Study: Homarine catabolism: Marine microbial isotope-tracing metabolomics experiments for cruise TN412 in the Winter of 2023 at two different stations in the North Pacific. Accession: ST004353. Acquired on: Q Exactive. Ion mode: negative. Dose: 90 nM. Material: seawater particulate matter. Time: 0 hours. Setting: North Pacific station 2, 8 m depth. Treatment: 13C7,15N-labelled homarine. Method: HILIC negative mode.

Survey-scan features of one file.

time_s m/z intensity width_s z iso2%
125 229.156 5.5e4 12 - -
125 110.071 4.0e4 13 - -
126 61.001 4.1e5 84 - -
126 224.985 1.7e5 7 - -
126 146.024 5.0e4 14 - -
126 71.013 4.1e4 26 - -
127 61.017 3.5e5 9 - -
127 199.007 1.9e5 6 - -
127 300.182 1.4e5 9 - -
127 193.108 8.5e4 7 - -
128 154.087 8.6e4 13 - -
128 105.055 7.6e4 7 - -
128 189.089 4.5e4 8 - -
128 311.169 4.0e4 29 - -
129 138.019 1.4e5 8 - -
129 213.089 9.8e4 16 - -
129 152.046 9.1e4 17 - -
129 137.023 8.4e4 5 - -
129 224.094 5.1e4 7 - -
129 300.979 4.3e4 6 - -
130 74.993 3.3e5 4 - -
130 97.040 2.3e5 9 - -
130 149.060 2.0e5 6 - -
130 121.040 2.0e5 18 - -
130 179.057 1.3e5 5 - -
130 94.040 1.3e5 9 - -
130 140.965 1.3e5 5 - -
130 138.030 1.2e5 4 - -
130 160.062 1.2e5 9 - -
130 107.037 1.1e5 20 - -
130 112.039 1.0e5 10 - -
130 137.046 9.8e4 13 - -
130 188.057 9.0e4 9 - -
130 94.004 8.9e4 10 - -
130 129.055 8.3e4 13 - -
130 72.992 8.2e4 6 - -
130 180.033 7.8e4 5 - -
130 115.050 6.1e4 16 - -
130 205.073 5.7e4 10 - -
130 227.105 5.4e4 14 - -
130 97.003 5.0e4 18 - -
130 137.071 4.8e4 26 - -
130 187.073 4.7e4 16 - -
131 108.032 4.4e4 10 - -
132 183.102 1.5e5 5 - -
132 212.235 3.9e4 7 - -
133 171.011 4.1e5 5 1 -
133 336.328 8.8e4 36 - -
133 283.119 8.0e4 9 - -
133 305.125 7.0e4 6 - -
133 93.000 5.1e4 4 - -
134 74.990 2.6e5 6 - -
134 92.021 1.2e5 6 - -
134 191.057 7.5e4 6 - -
134 93.018 6.4e4 9 - -
134 184.007 5.8e4 10 - -
134 96.044 5.4e4 6 - -
134 165.041 5.2e4 14 - -
134 180.077 5.2e4 11 - -
134 255.100 4.5e4 16 - -
134 176.057 4.1e4 16 - -
134 61.017 3.7e5 10 - -
135 219.052 1.8e5 5 - -
135 213.044 1.6e5 6 - -
135 61.027 6.4e4 25 - -
135 241.073 4.3e4 6 - -
135 379.116 4.1e4 5 - -
136 131.070 2.6e5 4 - -
136 157.086 1.4e5 6 - -
136 98.955 1.3e5 8 - -
136 196.028 1.1e5 4 - -
136 215.110 6.7e4 4 - -
136 211.912 5.9e4 16 - -
136 115.039 5.8e4 8 - -
137 122.035 2.4e5 26 - -
137 173.118 1.1e5 4 - -
137 143.070 7.1e4 5 - -
137 199.061 6.9e4 8 - -
138 101.060 2.8e5 6 - -
138 208.110 7.4e4 8 - -
138 151.039 5.2e4 52 - -
138 201.124 4.2e4 9 - -
139 146.024 4.9e4 18 - -
142 90.970 1.3e5 30 - -
142 209.045 1.2e5 8 - -
142 377.983 4.6e4 57 - -
142 250.921 4.2e4 11 - -
143 265.130 6.3e4 10 - -
145 61.001 2.9e5 7 - -
146 81.045 4.2e5 6 - -
146 95.975 5.0e4 43 - -
148 389.871 4.8e4 16 - -
152 81.045 3.4e5 7 - -
153 255.100 4.1e4 8 - -
157 162.902 6.6e4 8 - -
158 336.889 5.1e4 14 - -
159 211.912 5.0e4 13 - -
161 242.105 4.2e4 6 - -
164 61.017 4.2e5 6 - -
164 80.964 3.5e5 17 - -
164 122.035 2.6e5 6 - -
164 148.062 1.0e5 15 - -
164 199.073 6.5e4 18 - -
164 147.030 6.5e4 16 - -
164 211.074 5.3e4 52 - -
164 119.035 5.1e4 34 - -
164 176.046 4.9e4 6 - -
164 159.030 4.2e4 14 - -
165 300.979 4.5e4 9 - -
166 125.071 4.6e4 18 - -
166 71.013 4.4e4 19 - -
167 123.055 3.8e5 73 1 -
167 82.029 3.8e5 26 - -
167 122.035 2.8e5 4 - -
167 93.008 1.5e5 40 - -
167 213.089 1.0e5 18 - -
167 158.046 9.1e4 10 - -
167 160.062 8.5e4 20 - -
167 98.035 8.1e4 13 - -
167 179.057 5.0e4 24 - -
167 218.105 4.6e4 6 - -
167 143.035 4.5e4 16 - -
167 191.057 4.1e4 17 - -
168 149.082 5.2e4 15 - -
169 213.074 1.5e5 16 - -
170 61.027 6.2e4 17 - -
171 114.935 1.1e5 6 - -
171 367.883 5.7e4 6 - -
172 137.071 4.1e4 22 - -
174 337.906 9.3e4 19 - -
174 116.933 8.8e4 26 - -
174 114.935 1.7e5 21 - -
175 339.905 6.4e4 15 - -
175 227.105 4.0e4 12 - -
176 80.964 3.1e5 8 - -
176 61.036 7.2e4 14 - -
180 122.035 3.1e5 8 - -
180 76.987 1.6e5 7 - -
181 61.027 4.9e4 6 - -
182 72.992 4.7e4 47 - -
185 211.912 4.5e4 8 - -
187 124.990 5.8e4 9 - -
188 213.089 7.1e4 14 - -
189 121.029 2.8e5 26 - -
189 125.035 2.6e5 22 - -
189 61.036 4.6e4 7 - -
191 105.045 3.9e5 6 - -
192 122.035 4.0e5 8 - -
192 111.055 3.4e5 37 - -
192 76.003 6.9e4 19 - -
192 300.980 6.2e4 8 - -
192 115.050 5.3e4 17 - -
192 154.061 5.2e4 18 - -
192 99.055 5.2e4 33 - -
192 132.019 5.1e4 9 - -
192 68.024 4.9e4 13 - -
192 101.035 4.4e4 10 - -
192 85.040 4.3e4 57 - -
193 61.017 3.4e5 8 - -
196 127.003 5.4e4 14 - -
197 94.004 6.2e4 18 - -
198 71.013 4.4e4 28 - -
199 209.045 5.9e4 17 - -
200 97.003 3.9e4 33 - -
201 61.001 2.2e5 6 - -
201 184.062 1.1e5 5 - -
201 146.046 5.2e4 19 - -
201 119.035 5.1e4 38 - -
201 218.105 4.9e4 31 - -
201 96.044 4.2e4 28 - -
202 166.062 5.9e4 7 - -
202 187.073 4.4e4 29 - -
203 182.012 1.1e5 27 - -
204 185.083 9.4e4 20 - -
204 147.030 6.8e4 33 - -
204 125.071 4.8e4 21 - -
204 83.043 4.3e4 13 - -
204 193.073 3.9e4 19 - -
205 61.036 5.0e4 23 - -
206 61.001 2.3e5 5 - -
209 129.091 4.5e4 62 - -
210 114.935 1.1e5 44 - -
210 61.027 6.1e4 33 - -
210 300.979 4.9e4 7 - -
210 506.833 4.2e4 13 - -
212 61.017 4.3e5 5 - -
212 211.912 5.8e4 11 - -
213 265.129 5.9e4 10 - -
213 176.082 5.7e4 42 - -
213 99.055 4.2e4 18 - -
214 130.040 3.7e5 15 - -
214 144.056 1.9e5 17 - -
214 161.046 1.3e5 17 - -
214 216.089 1.2e5 17 - -
214 146.035 1.1e5 17 - -
214 225.089 1.0e5 5 - -
214 183.067 8.7e4 9 - -
214 156.056 8.3e4 15 - -
214 188.057 6.7e4 28 - -
214 155.036 4.7e4 20 - -
